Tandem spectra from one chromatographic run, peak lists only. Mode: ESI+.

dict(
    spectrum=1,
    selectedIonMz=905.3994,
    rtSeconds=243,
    msms=[(365.2106,100),(425.2310,69),(785.3601,67),(305.1876,62),(545.2780,62),(485.2610,59),(725.3397,54),(845.3871,45),(726.3447,44),(665.3147,38),(605.2906,29),(786.3661,28),(486.2561,24),(366.2011,24),(901.3737,21),(903.4487,20),(599.4102,18),(666.3173,18)]
)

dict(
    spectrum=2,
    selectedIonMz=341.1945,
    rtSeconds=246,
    msms=[(341.1906,100),(163.0712,10),(339.2537,8),(325.2024,4),(138.0738,3),(109.0978,3),(137.0936,3),(269.1369,3),(268.8663,3),(285.1195,3),(331.1321,3),(269.1603,3),(123.1140,2),(283.1853,2),(135.0396,2),(105.0264,2),(127.1059,2),(321.3003,2)]
)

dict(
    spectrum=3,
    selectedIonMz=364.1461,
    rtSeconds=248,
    msms=[(317.2664,100),(136.9196,69),(241.1008,65),(341.1308,57),(347.2523,56),(211.1024,50),(224.1696,50),(186.0802,49),(129.0900,47),(343.1256,44),(362.3271,43),(264.1524,42),(99.0393,40),(186.0339,40),(208.9584,40),(149.0548,39),(183.1362,39),(362.2881,39)]
)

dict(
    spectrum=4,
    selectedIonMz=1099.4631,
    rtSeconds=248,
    msms=[(1099.4541,100),(1039.4288,6),(1040.4332,5),(979.4116,3),(919.3944,3),(860.3762,3),(799.3506,2),(1095.5084,2),(1042.4519,2),(537.2825,2),(95.0323,2),(740.3359,2),(828.4138,2),(501.2661,2),(939.4375,2),(831.4807,2),(965.5179,2),(859.3738,2)]
)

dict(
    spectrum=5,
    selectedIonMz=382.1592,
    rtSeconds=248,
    msms=[(146.1033,100),(137.0873,90),(175.1065,88),(341.1314,86),(365.2334,80),(287.2378,74),(79.0501,68),(139.1069,68),(207.1397,68),(263.1940,66),(111.0384,62),(323.1900,62),(331.1650,62),(310.8503,60),(363.2356,60),(366.3031,60),(225.1160,58),(367.2956,52)]
)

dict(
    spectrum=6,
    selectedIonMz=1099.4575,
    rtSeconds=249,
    msms=[(1099.4564,100),(1039.4413,8),(1040.4352,4),(979.4180,3),(980.4238,2),(537.2820,2),(919.3879,2),(1095.5513,1),(597.2974,1),(801.3939,1),(1041.4011,1),(1097.4391,1),(357.2299,1),(981.3986,1),(740.3251,1),(739.3648,1),(920.3997,1),(538.2907,1)]
)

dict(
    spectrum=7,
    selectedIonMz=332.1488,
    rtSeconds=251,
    msms=[(149.0563,100),(150.0595,10)]
)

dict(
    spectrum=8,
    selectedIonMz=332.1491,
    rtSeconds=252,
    msms=[(149.0558,100),(150.0587,11),(105.0280,7)]
)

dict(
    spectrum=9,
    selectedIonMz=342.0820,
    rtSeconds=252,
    msms=[(283.0254,100),(149.0547,99),(105.0288,69),(342.0844,22),(163.0726,17),(106.0314,17),(265.0141,13),(340.1098,12),(238.9947,11),(281.0285,10),(212.9854,8),(284.0275,6),(109.0882,5),(264.0228,5),(325.2584,5),(200.9816,5)]
)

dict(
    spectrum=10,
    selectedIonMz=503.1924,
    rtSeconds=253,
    msms=[(149.0564,100),(193.0849,21),(337.1272,15),(150.0596,10),(293.1047,9)]
)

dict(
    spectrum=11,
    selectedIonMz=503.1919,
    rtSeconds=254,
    msms=[(149.0561,100),(193.0841,21),(337.1296,10),(293.0994,10),(150.0600,9)]
)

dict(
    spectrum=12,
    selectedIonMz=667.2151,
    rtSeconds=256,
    msms=[(337.1046,100),(338.1077,18),(353.0992,14),(339.2500,9)]
)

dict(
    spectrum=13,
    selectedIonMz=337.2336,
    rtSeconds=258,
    msms=[(337.2347,100),(335.2189,14)]
)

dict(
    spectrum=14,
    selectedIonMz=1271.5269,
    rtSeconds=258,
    msms=[(1271.5289,100),(1211.5028,7),(1151.4857,4),(1212.5063,3),(1091.4836,2),(1031.4396,2),(1152.4954,2),(1213.5212,2),(1092.4817,1),(1032.4434,1),(650.3500,1),(971.3909,1),(709.3602,1),(1268.5583,1),(1267.5770,1),(911.3923,1),(599.2369,1),(1269.5680,1)]
)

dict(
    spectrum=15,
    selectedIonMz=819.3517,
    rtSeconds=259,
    msms=[(819.3523,100),(759.3250,13),(817.4308,7),(699.3097,6),(183.1163,5),(579.2732,4),(815.8156,4),(815.4492,4),(817.3818,4),(335.2187,3),(311.1442,3),(444.2059,3),(446.2831,3),(760.3457,3),(759.2430,3),(762.3146,3),(319.1858,2),(797.4130,2)]
)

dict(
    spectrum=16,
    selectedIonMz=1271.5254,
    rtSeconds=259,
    msms=[(1271.5286,100),(1211.5105,6),(1151.4879,4),(1212.5166,4),(1091.4686,3),(1213.5135,2),(1092.4734,2),(735.3785,1),(1031.4492,1),(911.3885,1),(915.4360,1),(1152.4788,1),(1215.5317,1),(1153.5062,1),(1151.5699,1),(1212.4202,1),(855.4159,1),(916.4299,1)]
)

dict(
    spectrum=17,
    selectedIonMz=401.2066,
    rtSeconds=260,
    msms=[(401.2068,100),(345.1437,5),(383.3012,3),(159.0719,2),(163.0708,2),(115.9616,2),(381.2744,2),(231.1318,2),(365.2795,2),(303.1986,1),(382.2992,1),(297.1664,1),(355.1433,1),(202.1383,1),(385.0801,1),(269.1579,1),(389.2165,1),(399.3232,1)]
)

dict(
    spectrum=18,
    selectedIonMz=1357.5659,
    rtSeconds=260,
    msms=[(1357.5648,100),(1297.5328,7),(1298.5471,6),(1237.5184,4),(1238.5326,3),(1299.5496,2),(1177.5153,1),(1117.4880,1),(1239.5153,1),(1057.4497,1),(1355.7017,1),(1178.5099,1),(1353.6188,1),(749.5520,1),(1301.5648,1),(1354.6914,1)]
)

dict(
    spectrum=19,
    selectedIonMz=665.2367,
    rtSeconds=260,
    msms=[(351.1201,100),(337.1031,51),(352.1245,20),(338.1070,11),(353.1260,5)]
)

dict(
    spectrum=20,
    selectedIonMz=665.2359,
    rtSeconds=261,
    msms=[(351.1205,100),(337.1049,59),(352.1219,25),(338.1052,14)]
)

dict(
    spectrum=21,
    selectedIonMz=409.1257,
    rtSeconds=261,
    msms=[(409.1244,100),(407.1349,10),(407.2379,5),(135.1122,5),(114.1309,5),(241.1575,4),(374.1632,4),(193.0112,4),(128.0688,4),(105.0322,3),(163.0777,3),(375.2456,3),(178.1630,3),(348.2108,3),(406.7540,3),(407.2147,3),(169.1180,3),(239.1919,3)]
)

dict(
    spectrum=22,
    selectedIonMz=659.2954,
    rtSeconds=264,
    msms=[(345.1804,100),(337.1043,21),(346.1827,18)]
)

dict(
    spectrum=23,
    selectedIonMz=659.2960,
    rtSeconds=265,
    msms=[(345.1795,100),(347.1591,56),(337.1021,32),(346.1830,21),(338.1074,9),(348.1651,7),(135.1116,6),(365.1389,6),(335.2128,6),(199.1244,5),(656.3419,5),(357.1485,5),(497.3406,5),(639.4431,5)]
)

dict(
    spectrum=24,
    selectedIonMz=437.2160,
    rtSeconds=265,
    msms=[(437.2133,100),(435.2695,23),(435.2384,17),(435.3077,16),(333.2054,13),(419.2750,11),(358.1817,10),(149.0544,10),(418.2725,9),(367.1940,9),(389.1542,9),(291.1361,9),(297.2021,9),(223.1573,8),(289.1097,8),(323.0486,8),(385.1581,8),(204.0728,8)]
)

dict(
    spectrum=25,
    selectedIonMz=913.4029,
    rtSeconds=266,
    msms=[(913.4042,100),(415.2140,11),(911.3861,7),(355.1925,6),(911.5812,6),(910.4855,6),(911.5358,6),(281.1476,5),(357.1555,5),(475.2302,5),(909.5294,5),(909.9778,4),(195.1115,4),(909.4004,4),(309.1773,4),(553.2512,4),(291.2276,4),(605.3921,4)]
)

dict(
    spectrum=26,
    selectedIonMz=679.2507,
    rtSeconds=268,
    msms=[(337.1046,100),(365.1353,68),(338.1071,20),(366.1410,13)]
)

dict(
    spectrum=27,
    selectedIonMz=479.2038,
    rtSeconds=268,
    msms=[(479.2044,100),(477.2794,7),(477.3202,5),(167.0638,4),(362.1297,4),(299.2246,3),(277.1786,3),(476.3250,3),(476.3022,3),(382.1297,3),(105.0237,3),(243.1194,3),(461.3299,3),(233.1494,2),(227.1942,2),(449.2555,2),(291.0835,2),(348.1202,2)]
)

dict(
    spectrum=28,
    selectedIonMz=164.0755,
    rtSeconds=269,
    msms=[(105.0284,100),(164.0758,40),(106.0320,5)]
)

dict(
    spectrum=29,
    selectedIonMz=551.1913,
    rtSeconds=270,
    msms=[(149.0558,100),(193.0832,38),(341.1013,11),(150.0583,8),(105.0265,5)]
)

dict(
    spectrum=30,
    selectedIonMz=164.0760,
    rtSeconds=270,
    msms=[(105.0286,100),(164.0757,50),(106.0307,13)]
)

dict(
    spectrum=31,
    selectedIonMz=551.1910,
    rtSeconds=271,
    msms=[(149.0568,100),(193.0831,34),(548.3802,13),(150.0609,13),(341.1019,11),(549.3439,9),(333.0945,6),(133.0850,5),(194.0871,5),(549.3848,5),(342.1053,5)]
)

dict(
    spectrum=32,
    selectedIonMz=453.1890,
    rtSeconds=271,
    msms=[(453.1880,100),(451.2612,5),(435.3042,3),(451.3067,3),(155.0671,2),(451.1782,2),(331.1475,2),(145.1187,2),(437.3277,2),(295.0633,2),(175.1015,2),(163.1288,1),(415.3119,1),(282.1615,1),(318.1926,1),(233.0686,1),(415.3457,1),(436.2941,1)]
)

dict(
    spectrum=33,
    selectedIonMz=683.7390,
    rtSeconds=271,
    msms=[(683.7344,100),(681.7429,13),(682.0807,12),(366.1398,11),(337.1009,9),(133.0811,9),(365.1362,9),(681.4007,8),(680.4684,8),(89.0536,8),(338.1096,6),(221.1379,5),(210.1175,4),(188.0998,4),(681.4642,4),(177.1055,4),(243.1513,4),(339.1126,3)]
)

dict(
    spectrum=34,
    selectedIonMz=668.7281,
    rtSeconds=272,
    msms=[(668.7245,100),(667.0678,14),(133.0811,12),(666.7238,6),(177.1106,5),(210.1154,5),(166.0881,4),(188.1034,4),(247.2048,4),(407.1986,3),(451.2305,3),(495.2594,3),(144.0740,3),(666.4298,3),(666.9156,3),(221.1392,3),(85.0953,3),(365.1390,3)]
)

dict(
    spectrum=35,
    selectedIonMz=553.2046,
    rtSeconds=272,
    msms=[(553.2047,100),(551.3208,17),(551.6553,8),(388.3054,6),(333.0931,4),(133.0838,2),(431.1660,2),(389.3060,2),(149.0549,2),(550.3338,2),(89.0528,2),(551.5703,1),(177.1113,1),(163.0690,1),(549.9845,1),(165.0869,1),(106.0464,1),(245.1365,1)]
)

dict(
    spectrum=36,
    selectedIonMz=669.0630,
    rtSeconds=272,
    msms=[(669.0582,100),(667.0662,15),(667.4022,13),(133.0815,11),(666.7211,9),(166.0874,7),(89.0540,6),(188.1000,6),(177.1091,5),(333.2140,4),(291.2327,3),(221.1347,3),(168.1045,3),(311.2037,3),(85.0949,3),(87.0380,3),(232.1262,3),(247.2107,3)]
)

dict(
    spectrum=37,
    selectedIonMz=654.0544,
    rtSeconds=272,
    msms=[(654.0516,100),(652.3859,14),(133.0827,13),(652.0402,10),(89.0534,10),(177.1107,8),(166.0887,4),(221.1391,4),(144.0743,4),(188.0992,4),(87.0377,3),(291.2296,3),(131.0657,3),(146.0912,3),(210.1122,3),(451.2295,3),(495.2565,3),(265.1645,2)]
)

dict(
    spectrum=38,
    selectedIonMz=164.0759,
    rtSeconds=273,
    msms=[(105.0282,100),(164.0761,43),(106.0314,12)]
)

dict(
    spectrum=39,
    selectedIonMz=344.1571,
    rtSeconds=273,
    msms=[(163.0724,100),(105.0283,12),(164.0758,11)]
)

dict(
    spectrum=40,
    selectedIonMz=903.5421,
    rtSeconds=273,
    msms=[(903.5380,100),(901.5590,8),(901.0545,7),(900.5317,4),(133.0826,3),(871.0386,2),(870.5344,2),(177.1116,2),(860.4810,1),(291.2337,1),(247.2099,1),(89.0540,1),(871.5374,1),(243.1502,1),(175.0939,1),(221.1380,1),(166.0883,1),(199.1243,1)]
)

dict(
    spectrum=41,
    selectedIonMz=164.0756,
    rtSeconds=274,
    msms=[(105.0284,100),(164.0758,46),(106.0317,11)]
)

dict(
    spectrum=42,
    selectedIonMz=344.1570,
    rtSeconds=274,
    msms=[(163.0724,100),(105.0283,13),(164.0759,11)]
)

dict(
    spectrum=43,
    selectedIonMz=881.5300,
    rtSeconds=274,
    msms=[(881.5264,100),(879.0451,11),(879.5471,11),(848.5195,4),(177.1091,4),(878.5146,3),(133.0824,3),(849.0253,3),(849.5248,3),(89.0538,2),(291.2333,2),(247.2080,2),(221.1368,1),(188.1026,1),(335.2586,1),(166.0893,1),(451.2286,1),(407.2023,1)]
)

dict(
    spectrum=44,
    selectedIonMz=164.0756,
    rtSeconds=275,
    msms=[(105.0283,100),(164.0757,44),(106.0319,13)]
)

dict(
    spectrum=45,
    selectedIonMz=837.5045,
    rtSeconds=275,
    msms=[(837.4998,100),(835.5209,13),(835.0153,12),(133.0817,7),(834.4904,4),(177.1104,4),(804.4966,4),(804.9953,4),(291.2325,4),(221.1354,3),(89.0538,3),(805.4967,2),(247.2044,2),(265.1640,2),(243.1509,2),(188.1026,2),(805.9982,1),(166.0879,1)]
)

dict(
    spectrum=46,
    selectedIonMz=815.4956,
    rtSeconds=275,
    msms=[(815.4866,100),(813.5083,11),(813.0038,11),(133.0816,8),(177.1096,6),(812.4760,5),(89.0538,4),(291.2315,4),(221.1368,3),(782.9818,3),(782.4803,3),(265.1613,2),(247.2052,2),(243.1505,2),(131.0650,2),(210.1175,2),(199.1228,2),(783.4816,1)]
)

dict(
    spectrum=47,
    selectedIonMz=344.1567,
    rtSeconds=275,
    msms=[(163.0723,100),(105.0282,14),(164.0757,11)]
)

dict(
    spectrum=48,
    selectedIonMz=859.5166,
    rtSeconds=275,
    msms=[(859.5121,100),(857.5333,14),(857.0287,13),(133.0822,7),(826.5073,7),(827.0088,6),(177.1086,5),(856.5004,5),(827.5101,4),(89.0536,3),(221.1377,3),(291.2305,3),(247.2043,2),(828.0012,2),(175.0941,2),(188.0985,2),(166.0882,2),(131.0666,2)]
)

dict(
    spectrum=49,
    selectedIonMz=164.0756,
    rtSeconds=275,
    msms=[(105.0283,100),(164.0760,46),(106.0320,12)]
)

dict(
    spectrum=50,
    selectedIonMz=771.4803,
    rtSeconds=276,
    msms=[(133.0818,100),(768.9774,94),(769.4806,82),(177.1097,78),(89.0538,48),(291.2309,47),(221.1369,42),(768.4509,40),(265.1634,34),(243.1504,33),(738.9586,30),(247.2050,25),(199.1225,22),(738.4561,21),(175.0944,19),(155.0952,19),(131.0667,16),(188.1025,16)]
)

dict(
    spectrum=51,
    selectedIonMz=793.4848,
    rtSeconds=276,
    msms=[(793.4738,100),(790.9901,13),(133.0811,12),(791.4890,12),(177.1096,10),(221.1363,6),(790.4656,6),(89.0535,5),(760.9727,5),(760.4731,5),(291.2292,5),(265.1639,3),(243.1495,3),(247.2044,3),(199.1229,3),(761.4719,2),(175.0943,2),(166.0877,2)]
)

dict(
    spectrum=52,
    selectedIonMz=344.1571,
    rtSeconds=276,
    msms=[(163.0723,100),(105.0283,14),(164.0756,11)]
)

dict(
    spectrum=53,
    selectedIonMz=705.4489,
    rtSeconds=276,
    msms=[(365.1361,100),(366.1396,19)]
)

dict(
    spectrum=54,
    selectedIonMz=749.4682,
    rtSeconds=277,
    msms=[(133.0816,100),(746.9665,97),(177.1093,80),(747.4675,53),(291.2306,52),(746.4418,50),(221.1379,50),(89.0539,48),(247.2062,29),(243.1508,26),(199.1239,26),(155.0969,26),(716.4423,24),(265.1636,23),(165.0892,23),(716.9470,23),(87.0387,19),(210.1160,19)]
)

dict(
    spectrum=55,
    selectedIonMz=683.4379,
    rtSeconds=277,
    msms=[(133.0823,100),(177.1094,78),(221.1375,50),(89.0536,47),(291.2314,42),(680.9166,33),(199.1233,31),(680.4005,28),(243.1502,28),(265.1630,27),(247.2049,25),(155.0959,23),(87.0381,23),(681.4240,21),(165.0892,17),(124.0755,16),(175.0945,14),(335.2580,13)]
)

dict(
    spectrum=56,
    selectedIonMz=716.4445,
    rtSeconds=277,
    msms=[(133.0816,100),(89.0540,70),(177.1100,69),(716.4440,60),(291.2327,54),(166.0876,46),(232.1293,44),(713.4101,44),(221.1379,38),(144.0734,36),(188.1015,34),(254.1424,29),(407.2044,29),(333.2141,29),(276.1551,28),(210.1149,28),(713.9069,26),(247.2046,26)]
)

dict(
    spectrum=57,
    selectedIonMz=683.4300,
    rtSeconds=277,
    msms=[(133.0823,100),(177.1100,90),(680.9269,82),(221.1371,70),(681.4299,59),(89.0539,49),(291.2307,47),(199.1239,42),(243.1499,41),(265.1645,36),(680.4021,36),(155.0967,31),(247.2054,26),(650.4055,22),(335.2585,22),(650.9086,20),(165.0880,19),(85.0951,15)]
)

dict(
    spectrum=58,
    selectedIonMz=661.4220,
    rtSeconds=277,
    msms=[(133.0822,100),(177.1100,92),(89.0537,62),(291.2322,51),(221.1379,47),(199.1234,41),(658.9072,40),(659.4173,37),(658.3856,35),(247.2047,31),(265.1634,28),(243.1507,25),(155.0961,25),(365.1363,23),(121.0607,23),(124.0764,20),(165.0876,18),(131.0666,17)]
)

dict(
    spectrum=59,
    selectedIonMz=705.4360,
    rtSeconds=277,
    msms=[(365.1361,100),(366.1395,21),(133.0821,15),(702.9395,13),(177.1097,12),(703.4407,9),(89.0534,8),(221.1375,8),(291.2313,7),(702.4155,6),(672.4175,6),(199.1237,5),(265.1641,5),(672.9198,4),(155.0966,4),(243.1503,4)]
)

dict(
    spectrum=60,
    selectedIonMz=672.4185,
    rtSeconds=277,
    msms=[(133.0815,100),(89.0540,62),(177.1097,60),(291.2311,57),(672.4149,56),(188.1014,43),(144.0734,42),(166.0872,40),(669.3839,40),(254.1416,36),(210.1163,34),(232.1295,32),(311.2035,32),(451.2298,32),(669.8852,30),(247.2049,29),(165.0887,27),(221.1370,26)]
)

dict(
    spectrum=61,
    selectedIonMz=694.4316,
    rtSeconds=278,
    msms=[(133.0824,100),(177.1102,66),(89.0538,64),(691.3958,54),(291.2303,53),(210.1152,50),(247.2038,48),(166.0883,38),(188.1015,36),(221.1369,35),(691.8986,34),(232.1277,34),(311.2041,33),(451.2317,33),(276.1548,31),(254.1423,29),(355.2294,29),(407.2057,29)]
)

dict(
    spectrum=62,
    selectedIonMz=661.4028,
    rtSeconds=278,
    msms=[(661.3957,100),(658.9152,10),(133.0821,9),(177.1103,9),(659.4165,8),(221.1366,6),(89.0538,6),(199.1236,4),(658.3867,4),(291.2305,4),(243.1500,4),(247.2052,3),(628.3906,3),(265.1634,3),(155.0962,2),(628.8906,2),(165.0876,2),(650.4063,2)]
)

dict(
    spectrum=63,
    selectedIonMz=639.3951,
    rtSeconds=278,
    msms=[(133.0822,100),(177.1096,78),(636.8997,61),(89.0539,56),(221.1380,51),(637.4037,43),(199.1231,36),(291.2310,34),(636.3743,33),(243.1508,27),(247.2046,23),(165.0882,19),(155.0953,19),(121.0604,19),(265.1635,14),(175.0952,13),(87.0377,13),(124.0768,12)]
)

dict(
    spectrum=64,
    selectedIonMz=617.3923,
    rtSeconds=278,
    msms=[(133.0822,100),(177.1096,77),(89.0540,60),(221.1365,55),(614.8839,50),(291.2316,47),(614.3617,44),(155.0962,35),(247.2050,33),(615.3914,32),(199.1232,27),(243.1525,27),(265.1622,26),(121.0600,26),(165.0885,25),(87.0381,21),(146.0903,18),(209.1169,16)]
)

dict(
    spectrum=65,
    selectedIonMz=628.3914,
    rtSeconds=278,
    msms=[(133.0820,100),(89.0541,65),(177.1105,56),(166.0874,55),(291.2315,48),(188.1001,37),(210.1155,37),(144.0734,37),(254.1419,36),(628.3887,35),(451.2311,29),(232.1278,29),(247.2049,29),(311.2018,29),(85.0952,28),(565.3193,28),(625.3597,25),(407.2031,25)]
)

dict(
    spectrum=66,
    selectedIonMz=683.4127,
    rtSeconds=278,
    msms=[(683.4089,100),(133.0816,10),(680.9317,9),(177.1094,6),(681.4294,6),(89.0537,4),(221.1385,4),(291.2320,4),(680.3981,3),(650.4048,3),(199.1233,3),(155.0957,2),(247.2033,2),(650.9067,2),(243.1512,2),(87.0383,2),(265.1631,2),(188.1005,2)]
)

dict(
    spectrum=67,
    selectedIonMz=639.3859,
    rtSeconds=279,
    msms=[(639.3828,100),(133.0822,9),(177.1089,7),(636.9033,6),(89.0532,5),(637.4055,5),(221.1375,5),(291.2297,4),(636.3755,3),(243.1503,3),(166.0873,2),(606.3773,2),(606.8802,2),(247.2042,2),(265.1635,2),(155.0953,2),(199.1231,2),(85.0945,2)]
)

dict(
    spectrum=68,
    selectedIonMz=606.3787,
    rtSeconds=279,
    msms=[(133.0826,100),(177.1095,50),(89.0536,50),(291.2309,47),(166.0865,46),(232.1267,42),(451.2325,37),(210.1151,37),(254.1416,35),(247.2059,32),(188.1000,31),(311.2021,28),(165.0891,27),(603.8436,27),(543.3092,27),(333.2135,27),(144.0739,25),(85.0953,24)]
)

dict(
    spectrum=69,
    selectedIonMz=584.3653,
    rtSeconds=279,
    msms=[(133.0822,100),(581.3268,71),(89.0540,67),(177.1096,54),(221.1367,42),(166.0874,41),(247.2035,40),(232.1268,39),(254.1434,38),(291.2313,34),(188.1000,32),(144.0728,31),(582.3301,30),(495.2573,30),(451.2307,28),(407.2020,27),(311.2016,23),(85.0956,22)]
)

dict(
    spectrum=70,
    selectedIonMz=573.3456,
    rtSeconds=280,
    msms=[(573.3425,100),(133.0814,10),(177.1098,9),(89.0535,5),(570.8620,5),(221.1369,5),(570.3323,4),(155.0964,4),(199.1230,4),(291.2309,4),(571.3658,3),(85.0945,3),(121.0605,2),(243.1505,2),(165.0881,2),(247.2034,2),(265.1626,2),(127.1436,2)]
)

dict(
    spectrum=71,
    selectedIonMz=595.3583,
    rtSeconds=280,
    msms=[(595.3565,100),(177.1099,8),(133.0816,8),(89.0541,6),(593.3645,4),(221.1376,4),(592.8653,4),(592.3450,4),(291.2299,3),(155.0965,3),(199.1232,2),(165.0884,2),(265.1638,2),(247.2036,2),(121.0598,2),(85.0950,2),(87.0381,2),(562.3572,2)]
)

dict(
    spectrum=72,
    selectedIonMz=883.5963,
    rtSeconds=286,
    msms=[(883.5967,100),(879.6418,2),(881.5793,1),(880.6528,1)]
)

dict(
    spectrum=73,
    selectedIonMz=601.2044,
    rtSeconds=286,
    msms=[(601.2053,100),(381.0940,7),(479.1673,4),(233.0770,3),(177.1089,2),(480.1697,2),(133.0803,2),(598.3869,2),(583.4394,2),(89.0521,1),(221.1362,1),(305.2496,1),(382.0964,1),(599.3506,1),(85.0938,1),(261.2218,1),(210.1148,1),(540.4150,1)]
)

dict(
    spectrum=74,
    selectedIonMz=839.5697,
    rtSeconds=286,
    msms=[(839.5704,100),(835.6074,1),(837.5560,1),(836.6223,1),(836.4957,1)]
)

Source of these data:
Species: Homo sapiens
Mass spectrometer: maXis
Study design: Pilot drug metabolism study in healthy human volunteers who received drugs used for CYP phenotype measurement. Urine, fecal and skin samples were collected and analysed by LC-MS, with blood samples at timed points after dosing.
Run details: material: skin; clinical group: healthy
Project: DrugMetabolism
Tags: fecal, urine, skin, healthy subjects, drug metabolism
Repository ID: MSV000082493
